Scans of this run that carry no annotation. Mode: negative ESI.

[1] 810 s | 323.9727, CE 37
71.1040, 10
90.0429, 3
126.9054, 100
158.8271, 3
251.9514, 10

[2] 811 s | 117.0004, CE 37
73.0298, 100

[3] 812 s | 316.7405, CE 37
112.9859, 8
126.9055, 24
171.9741, 1
316.7404, 100

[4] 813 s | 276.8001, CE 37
126.9054, 97
276.8002, 100

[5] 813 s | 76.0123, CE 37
53.7633, 10
55.0729, 11
72.4150, 22
72.4188, 12
76.0123, 100

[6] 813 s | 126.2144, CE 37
126.2139, 100
126.5545, 62

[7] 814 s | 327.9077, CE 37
126.9054, 100

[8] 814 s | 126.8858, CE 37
126.9055, 100

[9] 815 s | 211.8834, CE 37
92.6193, 4
126.9055, 100
161.8285, 4
211.8839, 6

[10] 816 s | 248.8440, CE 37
98.9494, 100
112.9861, 5
126.9056, 9
248.8441, 17

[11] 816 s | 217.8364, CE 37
94.8967, 3
126.9054, 50
131.9303, 3
217.8366, 100

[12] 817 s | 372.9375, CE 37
126.9055, 100

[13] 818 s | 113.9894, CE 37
84.9375, 81
105.4234, 100

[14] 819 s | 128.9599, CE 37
61.1779, 100
83.5566, 94

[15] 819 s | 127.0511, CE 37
126.9054, 100

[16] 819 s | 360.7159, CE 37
51.5745, 5
59.4228, 6
72.3996, 13
85.3797, 5
126.9054, 85
168.3616, 6
273.5831, 6
360.7158, 100

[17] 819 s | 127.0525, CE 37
126.9053, 100
127.0488, 1

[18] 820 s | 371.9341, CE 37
126.9055, 100

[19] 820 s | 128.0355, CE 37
52.4716, 9
55.1918, 9
59.1430, 9
74.3724, 11
75.8934, 12
77.2331, 9
89.2115, 10
90.6118, 9
104.7596, 11
128.0359, 100

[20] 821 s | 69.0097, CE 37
69.0097, 100

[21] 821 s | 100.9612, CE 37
84.9514, 100

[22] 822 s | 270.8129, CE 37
126.9054, 100
270.8133, 3

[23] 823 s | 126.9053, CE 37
126.9054, 100

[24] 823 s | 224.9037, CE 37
71.4251, 2
126.9055, 100

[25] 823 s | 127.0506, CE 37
126.9054, 100
127.0494, 1

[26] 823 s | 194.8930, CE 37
126.9055, 100
194.8929, 4

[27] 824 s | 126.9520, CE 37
126.9053, 100
127.0515, 1

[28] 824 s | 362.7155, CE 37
58.6099, 3
58.9687, 4
67.2502, 4
70.8159, 3
74.7101, 3
126.3293, 5
126.9055, 61
182.5098, 4
362.7162, 100

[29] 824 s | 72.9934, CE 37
53.7040, 98
56.3991, 89
66.8969, 91
72.9931, 100

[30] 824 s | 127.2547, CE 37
126.9054, 100
127.0494, 1

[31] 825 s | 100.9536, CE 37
84.9515, 100

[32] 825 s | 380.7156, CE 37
126.9054, 100
380.7160, 14

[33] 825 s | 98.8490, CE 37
82.9545, 100

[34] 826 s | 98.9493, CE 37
82.9545, 4
98.9495, 100

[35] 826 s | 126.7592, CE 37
126.9054, 100
127.0494, 1

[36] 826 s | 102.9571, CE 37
59.0139, 100
75.8812, 3

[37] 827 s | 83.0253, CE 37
55.2076, 5
55.2515, 5
58.5078, 5
62.6056, 5
62.6091, 4
65.6721, 5
72.6015, 8
80.2216, 4
83.0253, 100

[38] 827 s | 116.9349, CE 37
58.9274, 4
73.0296, 22
116.9350, 100

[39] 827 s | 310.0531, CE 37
102.0565, 100
109.9469, 14
126.9057, 26
130.0887, 13
147.9354, 13
170.0442, 28
174.0781, 57
194.8280, 16

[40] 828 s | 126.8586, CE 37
126.9054, 100

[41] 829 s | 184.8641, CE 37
52.3816, 2
71.2291, 6
71.2332, 6
74.1442, 2
92.0453, 3
126.9054, 100
146.2731, 3
184.8645, 38

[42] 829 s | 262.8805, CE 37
126.9055, 100
194.8933, 13
200.0409, 5
205.9567, 7
218.8340, 6

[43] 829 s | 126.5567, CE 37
126.9054, 100

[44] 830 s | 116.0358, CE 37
72.4189, 100
76.5183, 54
97.6343, 61

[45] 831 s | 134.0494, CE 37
57.7272, 4
65.7390, 5
87.3268, 5
92.0260, 7
96.5943, 5
107.0367, 31
112.7915, 5
134.0477, 100

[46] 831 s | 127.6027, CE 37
50.0035, 90
84.6029, 100

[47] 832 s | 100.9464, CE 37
84.9516, 4
100.9465, 100

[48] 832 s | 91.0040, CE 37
51.9443, 41
71.9753, 100
76.1450, 44
81.5959, 44

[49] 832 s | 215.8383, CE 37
73.9015, 1
126.9055, 52
144.9520, 1
215.8384, 100

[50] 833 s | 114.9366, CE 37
53.5188, 2
59.2491, 2
71.6718, 7
75.1870, 2
77.6677, 2
85.1085, 2
103.9684, 2
114.9367, 100

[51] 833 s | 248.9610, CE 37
98.9494, 100
112.9859, 6
126.9054, 12

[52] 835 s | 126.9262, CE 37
126.9055, 100

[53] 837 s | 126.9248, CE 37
126.9054, 100
127.0491, 1

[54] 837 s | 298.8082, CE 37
54.1068, 51
110.8788, 50
126.9052, 100
248.4464, 55

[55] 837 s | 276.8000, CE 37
126.9054, 100
276.8002, 73

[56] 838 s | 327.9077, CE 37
126.9054, 100

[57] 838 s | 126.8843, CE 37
126.9054, 100
127.0495, 1

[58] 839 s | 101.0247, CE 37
84.9514, 100

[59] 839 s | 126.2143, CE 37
50.0702, 51
57.4999, 51
72.5572, 100
126.2165, 74

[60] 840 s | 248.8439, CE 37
71.0587, 2
98.9494, 100
112.9859, 6
126.9054, 10
248.8442, 17

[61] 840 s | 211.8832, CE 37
56.1500, 3
62.1168, 3
65.7125, 3
77.7883, 3
87.3570, 3
126.9055, 100
137.6029, 3
163.8130, 3
211.8838, 5

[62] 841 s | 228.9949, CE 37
55.2957, 73
128.4648, 89
168.3775, 100
207.2798, 89

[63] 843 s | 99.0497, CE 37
82.9544, 100

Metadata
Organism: Mus musculus
Instrument: Thermo Q Exactive Plus Orbitrap
Preparation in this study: Hepatocytes extracted on dry ice with 80:20 methanol:water, dried, reconstituted in acetonitrile:methanol:water; mixed mode HILICpak VT50 2D column, Q Exactive Plus, negative ESI, full MS 65-975 m/z.
Study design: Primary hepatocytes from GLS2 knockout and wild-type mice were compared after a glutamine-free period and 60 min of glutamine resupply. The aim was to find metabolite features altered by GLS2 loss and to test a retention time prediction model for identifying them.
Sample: material: primary hepatocytes; genotype: wild type; time: 60 min after glutamine; treatment: 5 mM glutamine resupply after glutamine-free medium
Project: GLS2KO vs WT mouse hepatocytes
